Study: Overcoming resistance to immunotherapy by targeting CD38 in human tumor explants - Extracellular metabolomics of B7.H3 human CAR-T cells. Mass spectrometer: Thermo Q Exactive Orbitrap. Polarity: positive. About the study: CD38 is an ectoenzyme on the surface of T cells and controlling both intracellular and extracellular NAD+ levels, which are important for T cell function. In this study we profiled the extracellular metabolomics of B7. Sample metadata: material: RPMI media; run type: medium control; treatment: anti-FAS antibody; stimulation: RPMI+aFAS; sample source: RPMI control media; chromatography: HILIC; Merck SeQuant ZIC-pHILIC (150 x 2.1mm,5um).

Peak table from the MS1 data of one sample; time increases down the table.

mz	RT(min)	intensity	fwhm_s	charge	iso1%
274.092	12.25	1.5e6	30	1	12
210.061	12.25	3.5e5	8	-	-
297.057	12.29	5.9e5	15	1	18
256.030	12.29	5.3e5	13	1	12
215.016	12.35	9.9e5	9	1	7
235.093	12.37	3.6e5	15	-	-
164.921	12.37	3.5e5	28	-	-
117.074	12.39	2.0e6	5	-	-
128.071	12.46	2.6e6	6	-	-
191.139	12.46	1.1e6	12	1	10
155.079	12.46	9.8e5	15	-	-
163.108	12.46	5.4e5	19	-	-
177.087	12.46	4.9e5	14	-	-
315.152	12.48	1.6e6	15	1	12
177.061	12.48	1.2e6	13	1	6
70.065	12.50	2.6e6	16	1	6
100.087	12.50	5.2e5	62	-	-
134.094	12.50	4.9e5	15	-	-
344.185	12.50	3.6e5	13	1	18
146.081	12.52	2.4e6	39	-	-
265.187	12.52	3.7e5	11	-	-
116.075	12.54	4.9e5	13	-	-
133.103	12.54	4.3e5	13	-	-
133.092	12.56	4.9e5	15	-	-
319.077	12.58	4.1e5	12	1	12
189.135	12.68	1.2e6	22	-	-
130.086	12.80	2.6e6	15	1	6
132.066	12.80	8.2e5	76	-	-
144.102	12.80	5.1e5	17	1	12
289.151	12.80	3.4e5	30	-	-
142.948	12.82	3.5e5	53	-	-
171.113	12.84	2.5e6	42	-	-
128.954	12.88	6.4e5	46	-	-
251.124	12.88	6.2e5	21	-	-
203.151	12.96	6.7e5	18	1	9
309.079	12.96	6.3e5	14	1	9
319.161	13.06	1.6e6	25	1	11
175.119	13.06	1.4e6	28	-	-
261.121	13.14	3.1e5	52	-	-
171.113	13.20	2.7e6	59	-	-
120.066	13.20	5.5e5	53	-	-
104.071	13.21	1.7e6	78	-	-
165.088	13.23	4.3e5	67	-	-
145.061	13.27	1.8e6	18	-	-
144.982	13.27	3.9e5	81	-	-
133.105	13.27	3.7e5	57	-	-
325.161	13.29	9.4e5	16	1	16
168.139	13.29	3.3e5	89	-	-
337.172	13.33	2.5e6	81	1	14
189.135	13.33	8.3e5	16	-	-
487.214	13.33	6.2e5	16	1	23
262.140	13.37	2.1e6	28	-	-
130.081	13.37	4.9e5	7	-	-
110.071	13.39	4.9e5	70	-	-
246.181	13.41	2.6e6	16	1	12
130.046	13.45	3.8e5	9	-	-
130.081	13.47	9.8e5	6	-	-
315.188	13.47	4.7e5	16	1	24
132.091	13.49	7.5e5	19	-	-
102.091	13.49	3.5e5	15	-	-
147.107	13.51	2.2e6	13	-	-
359.164	13.51	1.0e6	20	1	15
147.160	13.51	8.0e5	17	-	-
147.103	13.51	5.9e5	10	-	-
101.107	13.51	5.1e5	16	-	-
194.085	13.51	5.0e5	39	-	-
147.094	13.51	4.0e5	15	-	-
169.095	13.53	3.1e6	16	-	-
147.108	13.53	2.2e6	16	-	-
149.117	13.53	1.4e6	17	-	-
191.103	13.53	1.1e6	16	-	-
147.121	13.53	9.4e5	14	-	-
112.076	13.53	8.1e5	16	-	-
154.124	13.53	8.0e5	17	-	-
136.100	13.53	4.2e5	14	-	-
912.933	13.53	3.5e5	9	-	-
147.101	13.53	3.3e5	12	-	-
147.119	13.55	2.0e6	19	-	-
293.218	13.55	9.9e5	14	-	-
912.667	13.55	4.7e5	15	-	-
147.133	13.55	3.5e5	15	-	-
845.438	13.55	3.3e5	7	-	-
147.118	13.57	1.5e6	20	-	-
147.105	13.57	1.0e6	10	-	-
130.090	13.57	8.9e5	20	-	-
147.123	13.57	4.5e5	20	-	-
202.180	13.57	4.4e5	36	-	-
99.092	13.57	3.9e5	17	-	-
207.051	13.57	3.6e5	21	-	-
527.252	13.57	3.1e5	15	-	-
90.095	13.59	4.3e5	19	-	-
147.067	13.59	4.3e5	14	-	-
137.117	13.60	3.7e5	17	-	-
83.060	13.62	2.3e6	34	-	-
855.872	13.62	3.8e5	15	-	-
234.077	13.64	7.5e5	85	-	-
233.124	13.68	6.1e5	12	-	-
70.065	13.74	6.2e5	7	-	-
128.954	13.76	3.4e5	14	-	-
219.083	13.82	1.6e6	10	-	-
235.057	13.84	4.2e5	10	-	-
157.108	13.88	1.9e6	6	-	-
123.040	13.88	1.0e6	89	-	-
175.102	13.88	9.4e5	8	-	-
175.093	13.90	1.7e6	7	-	-
393.195	13.90	1.1e6	10	-	-
175.143	13.90	9.7e5	10	-	-
741.417	13.90	4.4e5	9	-	-
175.056	13.92	2.3e6	9	-	-
213.075	13.92	9.7e5	33	-	-
179.091	13.92	8.8e5	31	-	-
175.081	13.93	4.3e5	7	-	-
175.183	13.97	2.8e6	9	-	-
545.326	13.97	2.3e6	24	1	20
238.115	13.97	6.1e5	25	-	-
173.104	13.97	4.9e5	23	-	-
87.079	13.97	4.6e5	20	-	-
368.196	13.97	3.8e5	22	-	-
697.454	13.99	3.2e6	17	1	34
175.104	13.99	2.0e6	16	-	-
871.565	13.99	1.2e6	14	1	44
220.112	14.01	8.5e5	13	-	-
74.024	14.01	6.3e5	20	-	-
73.063	14.01	6.2e5	24	-	-
185.132	14.01	3.4e5	9	-	-
70.064	14.01	3.3e5	24	-	-
145.108	14.03	1.7e6	12	-	-
371.201	14.03	3.8e5	21	-	-
235.098	14.03	3.1e5	18	-	-
178.127	14.05	5.9e5	24	-	-
129.114	14.05	5.7e5	17	-	-
114.103	14.07	1.9e6	23	-	-
131.129	14.07	1.1e6	24	-	-
720.437	14.07	6.2e5	18	-	-
842.241	14.07	5.1e5	13	-	-
113.071	14.07	3.9e5	40	-	-
842.442	14.09	6.3e5	7	-	-
175.180	14.11	3.3e6	11	-	-
175.136	14.11	1.4e6	9	-	-
524.346	14.11	1.2e6	18	-	-
359.239	14.11	7.3e5	20	-	-
893.545	14.11	7.1e5	16	-	-
387.186	14.11	5.4e5	24	-	-
292.198	14.11	5.3e5	26	-	-
128.101	14.11	4.0e5	20	-	-
157.109	14.13	2.9e6	21	-	-
175.132	14.13	2.6e6	13	-	-
719.436	14.13	1.7e6	22	-	-
159.096	14.13	1.1e6	25	-	-
146.093	14.13	8.1e5	20	-	-
184.124	14.13	7.0e5	23	-	-
146.165	14.13	5.7e5	23	-	-
72.081	14.13	4.0e5	18	-	-
175.059	14.15	2.3e6	9	-	-
175.145	14.15	1.8e6	11	-	-
175.099	14.15	1.5e6	8	-	-
175.084	14.15	6.2e5	6	-	-
175.153	14.15	5.8e5	9	-	-
174.088	14.15	3.8e5	15	-	-
112.087	14.20	2.8e6	42	-	-
567.306	14.20	6.2e5	30	-	-
114.055	14.20	5.3e5	146	-	-
83.060	14.22	1.9e6	15	-	-
741.417	14.22	3.6e5	13	-	-
212.151	14.26	8.7e5	49	-	-
175.095	14.26	7.5e5	10	-	-
235.057	14.28	3.9e5	13	-	-
415.177	14.28	3.7e5	10	-	-
219.083	14.30	1.9e6	15	-	-
147.113	14.34	2.7e6	41	-	-
253.096	14.40	4.8e5	34	-	-
177.126	14.40	3.9e5	9	-	-
177.087	14.42	1.0e6	37	-	-
89.071	14.45	1.1e6	30	-	-
144.113	14.45	5.9e5	19	-	-
175.182	14.49	5.4e5	22	-	-
114.091	14.51	1.7e6	23	-	-
190.132	14.51	3.8e5	19	-	-
124.087	14.53	7.2e5	198	-	-
119.090	14.53	3.2e5	198	-	-
146.081	14.55	2.5e6	129	-	-
83.060	14.55	2.0e6	137	-	-
74.097	14.55	5.7e5	196	-	-
202.180	14.59	5.4e5	208	-	-
175.059	14.67	3.6e5	9	-	-
112.087	14.71	2.0e6	8	-	-
235.093	14.73	9.0e5	27	-	-
250.140	14.79	4.8e5	25	-	-
112.087	14.85	1.9e6	159	-	-
88.076	14.93	1.1e6	188	-	-
168.139	14.93	5.2e5	193	-	-
110.071	14.94	4.9e5	176	-	-
109.101	14.94	4.6e5	187	-	-
147.077	14.96	2.1e6	121	-	-
172.133	15.24	2.6e6	192	-	-
194.118	15.24	5.8e5	188	-	-
158.154	15.24	5.2e5	206	-	-
155.107	15.34	3.5e5	189	-	-
171.113	15.40	3.2e6	85	1	10
130.159	15.40	2.1e6	210	-	-
